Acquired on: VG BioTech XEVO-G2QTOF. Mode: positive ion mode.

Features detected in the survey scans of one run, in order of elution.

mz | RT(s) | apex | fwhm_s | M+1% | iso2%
150.071 | 130 | 1.4e2 | 3 | - | -
263.104 | 130 | 1.4e2 | 5 | - | -
147.029 | 130 | 1.7e2 | 15 | - | -
148.063 | 130 | 1.5e2 | 4 | - | -
254.107 | 130 | 1.1e2 | 4 | - | -
171.993 | 130 | 1.9e2 | 5 | - | -
158.001 | 130 | 1.4e2 | 4 | - | -
139.003 | 132 | 2.1e2 | 5 | - | -
151.075 | 132 | 1.7e2 | 5 | - | -
232.099 | 132 | 1.8e2 | 4 | - | -
254.146 | 132 | 1.5e2 | 4 | - | -
116.071 | 132 | 1.0e2 | 3 | - | -
250.131 | 133 | 3.4e2 | 6 | - | -
111.020 | 133 | 2.1e2 | 5 | - | -
322.208 | 133 | 1.2e2 | 1 | - | -
113.963 | 133 | 2.1e2 | 6 | - | -
138.056 | 134 | 2.1e2 | 4 | - | -
138.999 | 134 | 1.8e2 | 2 | - | -
199.991 | 134 | 2.1e2 | 6 | - | -
154.990 | 134 | 1.9e2 | 8 | - | -
250.125 | 135 | 2.2e2 | 3 | - | -
130.045 | 135 | 1.5e2 | 2 | - | -
153.124 | 135 | 1.3e2 | 9 | - | -
149.933 | 135 | 1.1e2 | 5 | - | -
193.068 | 136 | 2.7e2 | 3 | - | -
127.038 | 136 | 1.4e2 | 5 | - | -
600.229 | 136 | 1.1e2 | 3 | - | -
158.000 | 137 | 1.2e2 | 2 | - | -
209.092 | 137 | 3.6e2 | 3 | - | -
171.995 | 137 | 2.5e2 | 2 | - | -
307.080 | 137 | 1.8e2 | 6 | - | -
135.067 | 138 | 3.3e2 | 2 | - | -
158.072 | 138 | 3.3e2 | 4 | - | -
190.087 | 138 | 2.1e2 | 4 | - | -
129.054 | 138 | 1.5e2 | 6 | - | -
103.053 | 138 | 1.2e2 | 3 | - | -
182.981 | 139 | 2.9e2 | 6 | - | -
291.956 | 139 | 1.4e2 | 4 | - | -
129.051 | 139 | 1.2e2 | 5 | - | -
171.148 | 140 | 3.2e2 | 4 | - | -
111.019 | 140 | 3.2e2 | 3 | - | -
184.984 | 140 | 1.6e2 | 4 | - | -
308.089 | 141 | 1.8e2 | 5 | - | -
186.963 | 141 | 1.4e2 | 4 | - | -
126.037 | 141 | 1.2e2 | 3 | - | -
242.985 | 141 | 1.1e2 | 6 | - | -
221.097 | 141 | 2.6e2 | 4 | - | -
195.125 | 141 | 2.0e2 | 4 | - | -
195.995 | 141 | 1.5e2 | 3 | - | -
589.254 | 141 | 1.4e2 | 4 | - | -
157.014 | 141 | 1.5e2 | 1 | - | -
419.175 | 141 | 1.1e2 | 1 | - | -
606.234 | 142 | 4.0e2 | 5 | - | -
589.237 | 142 | 1.8e2 | 2 | - | -
159.963 | 142 | 1.6e2 | 2 | - | -
149.929 | 142 | 1.4e2 | 10 | - | -
483.205 | 142 | 1.1e2 | 4 | - | -
606.254 | 142 | 2.5e2 | 2 | - | -
279.114 | 142 | 1.9e2 | 2 | - | -
158.004 | 142 | 1.3e2 | 3 | - | -
384.117 | 142 | 1.1e2 | 2 | - | -
128.950 | 142 | 3.7e2 | 8 | - | -
156.967 | 142 | 1.4e2 | 2 | - | -
153.124 | 142 | 1.2e2 | 4 | - | -
169.976 | 142 | 3.3e2 | 6 | - | -
307.076 | 142 | 1.1e2 | 1 | - | -
603.210 | 143 | 1.1e2 | 5 | - | -
148.062 | 143 | 1.1e2 | 3 | - | -
603.222 | 143 | 1.8e2 | 3 | - | -
245.648 | 143 | 1.8e2 | 3 | - | -
619.254 | 143 | 1.7e2 | 6 | - | -
419.125 | 144 | 1.7e2 | 3 | - | -
112.021 | 144 | 1.1e2 | 2 | - | -
158.080 | 144 | 1.8e2 | 2 | - | -
141.957 | 145 | 3.8e2 | 7 | - | -
157.050 | 145 | 1.9e2 | 2 | - | -
202.104 | 145 | 3.3e2 | 2 | - | -
154.989 | 145 | 2.1e2 | 3 | - | -
126.075 | 145 | 1.9e2 | 2 | - | -
258.071 | 145 | 1.3e2 | 3 | - | -
102.033 | 145 | 1.1e2 | 4 | - | -
159.960 | 145 | 1.1e2 | 4 | - | -
120.083 | 145 | 1.3e2 | 8 | - | -
265.118 | 146 | 2.4e2 | 4 | - | -
221.089 | 146 | 2.0e2 | 4 | - | -
193.070 | 146 | 1.7e2 | 5 | - | -
606.230 | 147 | 3.5e2 | 6 | - | -
175.058 | 147 | 1.6e2 | 5 | - | -
467.053 | 147 | 1.5e2 | 5 | - | -
186.112 | 147 | 1.5e2 | 5 | - | -
115.086 | 147 | 1.4e2 | 4 | - | -
355.103 | 147 | 3.1e2 | 6 | - | -
283.163 | 147 | 2.9e2 | 3 | - | -
202.956 | 147 | 1.7e2 | 4 | - | -
371.102 | 148 | 1.1e2 | 5 | - | -
184.987 | 150 | 1.4e2 | 5 | - | -
90.503 | 151 | 1.2e2 | 2 | - | -
234.114 | 151 | 1.1e2 | 4 | - | -
308.088 | 151 | 1.7e2 | 3 | - | -
291.953 | 151 | 1.3e2 | 11 | - | -
